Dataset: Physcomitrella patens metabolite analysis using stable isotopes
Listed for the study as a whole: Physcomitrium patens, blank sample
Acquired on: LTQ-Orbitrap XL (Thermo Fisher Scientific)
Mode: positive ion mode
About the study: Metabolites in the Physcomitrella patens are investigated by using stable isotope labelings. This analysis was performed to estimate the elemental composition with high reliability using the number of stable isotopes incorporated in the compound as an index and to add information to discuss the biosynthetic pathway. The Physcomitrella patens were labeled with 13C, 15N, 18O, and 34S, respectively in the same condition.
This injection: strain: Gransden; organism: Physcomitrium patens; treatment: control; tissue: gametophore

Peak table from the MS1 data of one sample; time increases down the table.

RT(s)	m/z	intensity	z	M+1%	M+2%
3124	977.561	2.0e4	1	65	27
3124	796.521	1.9e4	1	35	-
3126	526.432	5.3e4	1	26	-
3129	642.531	4.5e4	1	40	-
3129	394.355	2.3e4	-	-	-
3132	750.480	2.6e4	1	47	-
3135	790.548	1.1e5	1	48	12
3135	666.605	2.6e4	-	-	-
3142	702.216	1.0e5	1	43	28
3145	629.279	1.2e5	1	33	7
3145	853.257	1.1e5	1	32	14
3145	655.283	8.9e4	1	35	7
3145	610.307	7.6e4	1	9	-
3145	645.254	6.5e4	1	30	-
3145	1221.352	5.1e4	-	-	-
3145	849.556	4.9e4	1	51	-
3145	865.531	4.5e4	1	55	17
3145	606.290	4.3e4	-	-	-
3145	1002.289	4.3e4	1	44	-
3145	438.381	3.9e4	1	22	-
3145	1223.350	3.3e4	-	-	-
3145	361.277	3.3e4	1	24	-
3145	858.617	3.1e4	-	-	-
3145	639.288	2.6e4	1	48	-
3145	776.499	2.5e4	1	40	-
3145	673.293	2.3e4	1	47	-
3145	487.364	2.1e4	-	-	-
3145	496.423	2.1e4	-	-	-
3145	452.399	2.0e4	1	18	-
3145	443.338	1.9e4	1	18	-
3145	701.288	1.9e4	-	-	-
3147	607.324	4.7e4	1	41	-
3147	607.335	1.9e4	1	36	-
3154	815.222	2.3e4	1	72	37
3154	878.291	2.0e4	-	-	-
3157	607.275	3.1e4	-	-	-
3164	864.276	1.6e5	1	73	48
3164	665.520	8.8e4	1	45	-
3164	827.575	5.3e4	1	57	15
3172	1027.586	3.7e4	1	50	16
3172	1020.673	3.2e4	1	66	20
3172	562.322	2.4e4	-	-	-
3172	1076.699	2.2e4	1	61	25
3183	1011.612	7.6e4	1	57	20
3185	702.485	5.8e4	1	40	7
3185	352.324	3.1e4	1	30	-
3185	707.441	2.5e4	1	37	-
3185	664.470	1.9e4	1	33	-
3185	505.394	1.9e4	1	34	-
3197	554.181	1.4e5	1	42	24
3197	371.105	6.4e4	1	24	12
3197	568.197	3.0e4	1	31	24
3203	816.569	1.2e5	1	49	11
3203	880.484	4.4e4	1	63	28
3205	982.655	1.2e5	1	54	18
3205	902.825	1.0e5	1	56	-
3205	956.638	4.4e4	1	51	14
3205	987.610	3.1e4	1	62	17
3205	628.505	2.4e4	1	32	-
3205	587.365	2.2e4	1	40	-
3208	518.343	1.9e5	1	31	4
3208	700.469	1.1e5	1	38	7
3208	532.359	8.1e4	1	28	5
3208	705.424	5.5e4	1	37	-
3208	683.442	3.6e4	1	43	-
3208	714.484	3.5e4	1	31	-
3208	588.386	3.2e4	-	-	-
3208	702.594	2.4e4	-	-	-
3208	916.840	1.9e4	1	50	16
3214	584.479	2.4e4	1	31	-
3217	504.328	5.4e4	-	-	-
3217	574.370	2.5e4	-	-	-
3223	821.524	2.4e4	-	-	-
3235	617.424	4.9e4	1	40	12
3235	496.427	2.5e4	1	26	-
3241	599.414	1.9e5	-	-	-
3241	771.509	1.7e5	1	44	10
3241	587.473	1.3e5	1	41	9
3241	787.484	8.8e4	1	43	12
3241	749.527	4.0e4	1	47	12
3241	615.409	2.8e4	-	-	-
3241	601.425	2.7e4	-	-	-
3241	794.586	2.7e4	1	52	11
3241	583.419	2.0e4	1	33	-
3244	836.597	7.0e4	1	55	14
3244	850.613	5.1e4	1	45	14
3244	833.597	2.6e4	1	59	17
3244	452.401	2.0e4	1	28	-
3252	608.302	1.4e5	-	-	-
3264	600.425	1.2e5	-	-	-
3267	540.453	2.3e4	-	-	-
3270	987.618	6.8e4	1	58	17
3270	996.678	6.2e4	1	61	20
3270	1003.592	4.7e4	1	54	16
3270	337.279	2.4e4	1	21	-
3273	641.525	6.1e4	1	46	10
3273	1052.705	5.3e4	1	61	24
3273	803.580	3.3e4	1	53	12
3273	1066.721	3.2e4	1	64	22
3279	996.642	3.7e4	1	56	18
